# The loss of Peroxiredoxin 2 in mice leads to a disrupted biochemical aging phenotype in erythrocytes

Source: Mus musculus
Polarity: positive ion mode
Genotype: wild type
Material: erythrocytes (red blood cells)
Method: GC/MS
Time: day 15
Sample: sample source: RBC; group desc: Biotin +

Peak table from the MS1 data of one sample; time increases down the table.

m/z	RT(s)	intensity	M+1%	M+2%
133.2	530	1.2e5	-	-
245.1	530	1.1e5	-	-
156.4	530	1.0e5	-	-
100.1	530	7.5e4	-	-
74.1	530	2.2e5	-	-
230.2	530	1.8e5	-	-
149.1	530	1.5e5	-	-
206.2	530	1.0e5	-	-
84.1	530	1.0e5	-	-
56.1	530	1.0e5	-	-
76.2	530	6.4e4	-	-
129.2	530	6.3e4	-	-
55.2	530	6.3e4	-	-
127.6	530	1.7e5	-	-
155.9	530	1.1e5	-	-
86.0	530	8.2e4	-	-
267.1	530	6.2e4	-	-
221.1	530	8.9e4	-	-
95.8	530	7.4e4	-	-
72.4	531	1.1e5	-	-
281.2	531	1.2e5	-	-
208.1	532	1.4e5	-	-
209.1	532	6.8e4	-	-
257.3	532	6.4e4	-	-
74.0	533	8.0e4	-	-
188.2	533	7.6e4	-	-
216.2	533	6.2e4	-	-
77.0	533	1.2e5	-	-
86.2	534	7.0e4	-	-
69.0	534	6.8e4	-	-
355.0	535	1.1e5	35	-
281.2	535	9.3e4	-	-
355.3	535	8.1e4	-	-
206.5	536	1.3e5	-	-
72.7	537	1.6e5	-	-
146.4	538	7.3e4	-	-
191.1	539	8.7e4	-	-
72.7	540	1.9e5	-	-
72.2	541	9.1e4	-	-
69.1	541	6.8e4	-	-
76.2	541	6.0e4	-	-
72.1	543	7.9e4	-	-
117.0	545	1.0e5	13	25
257.3	545	6.6e4	-	-
281.1	545	1.0e5	-	-
191.1	545	7.3e4	-	-
72.3	545	1.2e5	-	-
131.1	545	7.3e4	-	-
193.1	545	6.5e4	-	-
299.1	546	1.3e5	-	-
133.2	546	7.8e4	-	-
211.1	546	7.3e4	-	-
76.9	546	1.3e5	-	-
206.3	547	1.0e5	-	-
149.1	549	7.0e4	-	-
131.2	549	6.2e4	-	-
86.1	549	1.3e5	-	-
69.0	550	6.7e4	-	-
72.2	550	7.0e4	-	-
206.6	550	1.4e5	-	-
146.1	550	7.5e4	-	-
96.5	552	6.7e4	-	-
299.0	552	7.8e4	31	-
147.8	553	6.3e4	-	-
205.9	553	6.2e4	-	-
72.4	553	1.2e5	-	-
191.2	553	9.9e4	-	-
228.3	553	6.2e4	-	-
74.0	553	6.0e4	-	-
341.2	553	1.5e5	36	22
209.1	553	8.8e4	-	-
96.0	554	9.4e4	-	-
190.8	554	6.4e4	-	-
146.4	556	9.0e4	-	-
95.8	557	8.8e4	-	-
96.2	558	8.7e4	-	-
209.2	558	7.6e4	-	-
86.2	558	7.2e4	-	-
90.2	558	2.6e5	-	-
77.0	558	2.3e5	-	-
65.1	558	2.0e5	-	-
134.1	558	8.7e4	-	-
105.1	558	2.8e5	-	-
133.1	558	2.3e5	-	-
71.0	558	1.9e5	-	-
77.2	558	1.9e5	-	-
57.2	558	1.9e5	-	-
55.1	558	1.8e5	-	-
104.1	558	1.7e5	-	-
78.1	558	1.5e5	-	-
119.1	558	1.3e5	-	-
217.3	558	1.1e5	-	-
69.1	558	1.1e5	-	-
117.0	558	8.6e4	-	-
85.0	558	8.2e4	-	-
106.1	558	6.8e4	-	-
120.2	558	6.3e4	-	-
70.1	558	5.9e4	-	-
56.2	558	1.0e5	-	-
102.9	558	8.2e4	-	-
79.0	558	7.0e4	-	-
115.1	559	6.2e4	-	-
149.0	559	7.0e4	-	-
146.0	560	6.2e4	-	-
189.3	561	1.8e5	-	-
276.3	561	1.5e5	-	-
275.1	561	1.2e5	-	-
274.2	561	9.4e4	-	-
130.7	561	7.1e4	-	-
206.4	561	7.0e4	-	-
149.2	561	6.7e4	-	-
290.9	561	6.7e4	-	-
117.1	561	6.4e4	-	-
120.3	561	6.3e4	-	-
275.8	561	2.8e5	-	-
145.2	561	2.6e5	-	-
72.0	561	2.3e5	-	-
261.0	561	2.3e5	-	-
91.1	561	1.8e5	-	-
165.1	561	1.7e5	-	-
128.1	561	1.5e5	-	-
203.3	561	1.3e5	-	-
205.2	561	1.3e5	-	-
55.1	561	1.3e5	-	-
105.1	561	1.3e5	-	-
58.1	561	1.1e5	-	-
262.3	561	1.1e5	13	-
219.3	561	1.1e5	-	-
133.1	561	1.0e5	-	-
161.1	561	9.6e4	-	-
131.3	561	9.1e4	-	-
119.1	561	8.6e4	-	-
59.1	561	8.4e4	-	-
129.0	561	8.2e4	-	-
202.8	561	7.9e4	-	-
220.3	561	7.5e4	-	-
217.2	561	7.4e4	-	-
93.1	561	7.0e4	-	-
135.1	561	6.5e4	-	-
95.1	561	6.5e4	-	-
65.2	561	6.4e4	-	-
193.1	561	6.1e4	-	-
204.2	561	5.9e4	-	-
261.4	562	1.8e5	-	-
209.1	562	8.5e4	-	-
69.1	562	8.5e4	-	-
179.1	562	7.9e4	-	-
115.1	562	7.6e4	-	-
56.2	562	7.5e4	-	-
146.2	562	7.3e4	-	-
177.3	562	6.6e4	20	-
163.1	562	6.3e4	-	-
71.3	562	6.3e4	-	-
66.0	562	6.0e4	-	-
190.6	562	7.8e4	-	-
56.1	565	6.1e4	-	-
221.2	565	6.4e4	-	-
146.3	566	7.5e4	-	-
205.4	566	7.1e4	-	-
149.2	566	7.4e4	-	-
86.2	566	9.0e4	-	-
72.1	568	1.2e5	-	-
145.8	568	6.5e4	-	-
260.3	568	2.3e5	-	-
146.6	568	1.7e5	-	-
217.2	568	1.2e5	-	-
55.1	568	8.1e4	-	-
149.1	568	6.5e4	-	-
114.7	568	5.9e4	-	-
281.2	570	1.3e5	-	-
129.2	570	8.6e4	-	-
86.3	571	8.9e4	-	-
280.9	571	8.9e4	-	-
96.1	572	6.8e4	-	-
131.5	574	7.1e4	-	-
218.2	574	1.1e5	22	-
209.1	574	9.5e4	12	-
281.1	574	9.0e4	16	-
225.6	574	8.5e4	-	-
221.2	574	6.2e4	-	-
302.2	574	6.0e4	-	-
188.3	574	2.1e5	-	-
229.3	574	2.1e5	-	-
202.2	574	2.1e5	-	-
217.2	574	1.7e5	-	-
318.2	574	1.6e5	-	-
304.2	574	1.5e5	-	-
200.1	574	1.4e5	-	-
319.2	574	1.3e5	-	-
316.2	574	1.2e5	-	-
344.1	574	1.2e5	-	-
212.1	574	9.7e4	-	-
66.1	574	9.7e4	-	-
301.2	574	8.9e4	-	-
345.2	574	8.2e4	-	-
113.3	574	7.8e4	-	-
190.3	574	7.7e4	-	-
140.2	574	7.1e4	-	-
71.2	574	7.0e4	-	-
99.6	574	6.0e4	-	-
146.3	574	2.7e5	-	-
188.0	574	2.4e5	-	-
226.1	574	2.0e5	-	-
133.0	574	1.7e5	10	-
131.1	574	1.4e5	-	-
100.0	574	1.3e5	-	-
59.1	574	1.3e5	-	-
127.2	574	1.2e5	-	-
139.3	574	1.1e5	-	-
145.2	574	1.1e5	-	-
218.1	574	1.1e5	23	-
112.7	574	1.0e5	-	-
115.1	574	9.0e4	-	-
189.2	574	8.8e4	-	-
172.1	574	6.9e4	-	-
230.2	574	6.3e4	-	-
117.0	574	6.3e4	-	-
112.1	574	6.2e4	-	-
68.9	574	6.2e4	-	-
150.2	574	5.9e4	-	-
209.1	577	8.1e4	-	-
191.1	578	8.0e4	-	-
206.6	578	1.6e5	-	-
72.5	579	1.2e5	-	-
209.2	580	8.0e4	-	-
193.1	580	6.0e4	-	-
74.0	581	6.7e4	-	-
193.3	583	6.4e4	-	-
83.1	583	2.7e5	-	-
81.1	583	1.9e5	-	-
105.0	583	1.8e5	-	-
84.1	583	1.7e5	-	-
99.1	583	1.6e5	-	-
185.2	583	1.5e5	-	-
267.9	583	1.5e5	-	-
286.3	583	1.5e5	32	-
144.1	583	1.4e5	-	-
187.1	583	1.4e5	-	-
267.2	583	1.3e5	-	-
242.4	583	1.2e5	-	-
241.2	583	1.2e5	-	-
171.1	583	1.1e5	17	-
53.1	583	1.1e5	-	-
79.2	583	1.1e5	-	-
114.8	583	1.0e5	-	-
85.1	583	9.3e4	-	-
114.0	583	9.0e4	-	-
274.3	583	9.0e4	-	-
109.1	583	8.8e4	-	-
266.1	583	8.6e4	-	-
199.3	583	7.4e4	-	-
60.0	583	7.1e4	-	-
157.2	583	6.8e4	-	-
88.2	583	6.5e4	-	-
87.0	583	6.4e4	-	-
209.0	583	6.3e4	-	-
140.1	583	6.2e4	-	-
269.3	584	2.5e5	-	-
98.1	584	2.3e5	-	-
243.2	584	2.3e5	22	4
127.8	584	2.2e5	-	-
70.1	584	2.0e5	-	-
58.1	584	1.9e5	-	-
159.1	584	1.6e5	-	-
54.2	584	1.6e5	-	-
268.4	584	1.3e5	-	-
89.1	584	1.3e5	-	-
111.0	584	1.1e5	-	-
86.1	584	1.1e5	-	-
93.1	584	9.8e4	-	-
257.3	584	9.5e4	-	-
68.1	584	9.3e4	-	-
91.2	584	8.9e4	-	-
142.2	584	7.6e4	-	-
173.3	584	7.0e4	-	-
125.9	584	6.9e4	-	-
112.3	584	6.2e4	-	-
188.3	584	5.9e4	-	-
60.4	584	1.1e5	-	-
66.7	584	8.9e4	-	-
100.1	584	7.8e4	-	-
341.3	584	7.1e4	-	-
356.9	585	2.6e5	-	-
298.1	585	1.0e5	-	-
101.2	585	8.6e4	-	-
103.0	585	1.7e5	-	-
211.2	585	1.6e5	7	-
100.8	585	7.7e4	-	-
149.1	585	7.0e4	-	-
218.3	585	6.8e4	-	-
314.2	585	6.5e4	-	-
387.3	585	6.5e4	-	-
388.3	585	6.3e4	-	-
72.2	585	1.9e5	-	-
148.2	585	9.6e4	-	-
133.3	585	7.1e4	-	-
146.6	586	1.7e5	-	-
193.3	586	6.1e4	-	-
206.7	587	1.6e5	-	-
66.0	587	7.3e4	-	-
149.2	588	6.0e4	-	-
72.5	589	1.7e5	-	-
300.1	589	6.8e4	-	-
221.3	589	8.0e4	-	-
191.2	589	7.9e4	-	-
341.1	589	8.6e4	-	-
252.1	590	1.0e5	-	-
119.1	590	7.7e4	-	-
150.1	590	6.7e4	-	-
269.1	590	1.8e5	24	-
195.1	590	1.0e5	-	-
346.1	590	9.0e4	-	-
239.0	590	7.4e4	-	-
96.1	590	6.4e4	-	-
266.9	590	6.3e4	-	-
315.1	590	2.0e5	-	-
72.3	590	1.5e5	-	-
149.1	590	9.5e4	-	-
211.1	590	9.2e4	-	-
91.1	590	6.7e4	-	-
193.2	590	6.4e4	-	-
148.1	591	1.1e5	-	-
209.1	591	9.5e4	-	-
127.4	591	8.6e4	-	-
131.1	591	8.0e4	-	-
227.2	591	6.4e4	-	-
181.2	591	6.0e4	-	-
245.2	591	2.3e5	23	20
74.1	591	1.9e5	-	-
154.3	591	1.2e5	-	-
133.1	591	1.2e5	-	-
128.1	591	9.5e4	-	-
300.1	591	9.3e4	-	-
218.0	591	7.9e4	-	-
114.2	591	7.4e4	-	-
301.1	591	6.4e4	-	-
126.2	591	6.0e4	-	-
153.2	591	5.9e4	-	-
129.1	591	9.7e4	-	-
132.1	591	8.6e4	-	-
76.1	591	6.1e4	-	-
369.3	591	6.7e4	-	-
299.1	592	2.2e5	-	-
281.0	592	1.0e5	-	-
387.2	592	5.9e4	42	-
316.1	592	6.1e4	-	-
443.2	593	7.8e4	31	-
314.6	593	6.9e4	-	-
86.1	593	6.3e4	-	-
145.9	593	6.3e4	-	-
146.6	593	1.8e5	-	-
59.2	593	5.9e4	-	-
207.9	595	9.2e4	-	-
188.4	595	6.4e4	-	-
281.3	595	1.2e5	-	-
221.2	595	6.6e4	-	-
146.1	597	6.7e4	-	-
72.5	597	1.1e5	-	-
206.2	598	1.0e5	-	-
75.2	598	1.2e5	-	-
281.1	598	1.2e5	-	-
312.1	599	7.0e4	-	-
205.5	599	8.0e4	-	-
74.4	600	8.0e4	-	-
66.1	601	6.6e4	-	-
315.2	602	2.7e5	-	-
316.2	602	1.2e5	29	-
459.1	602	1.1e5	42	-
145.0	602	8.5e4	-	-
285.2	602	8.1e4	-	-
341.1	602	7.6e4	-	-
123.7	602	6.3e4	-	-
192.1	602	6.2e4	-	-
210.1	602	2.7e5	-	-
89.2	602	2.3e5	-	-
145.2	602	2.2e5	-	-
215.0	602	2.2e5	-	-
212.1	602	2.2e5	-	-
298.0	602	1.7e5	-	-
70.1	602	1.5e5	-	-
214.3	602	1.3e5	-	-
134.1	602	1.3e5	-	-
193.1	602	1.2e5	-	-
328.0	602	1.2e5	-	-
143.2	602	1.1e5	-	-
119.1	602	1.1e5	-	-
313.1	602	1.0e5	-	-
194.2	602	1.0e5	-	-
163.2	602	1.0e5	-	-
175.2	602	9.0e4	-	-
135.2	602	8.7e4	-	-
195.1	602	7.3e4	-	-
84.3	602	7.3e4	-	-
60.1	602	6.9e4	-	-
161.2	602	6.8e4	-	-
205.1	602	6.8e4	-	-
169.1	602	6.5e4	-	-
144.2	602	6.4e4	-	-
173.7	602	6.3e4	-	-
283.1	602	6.3e4	-	-
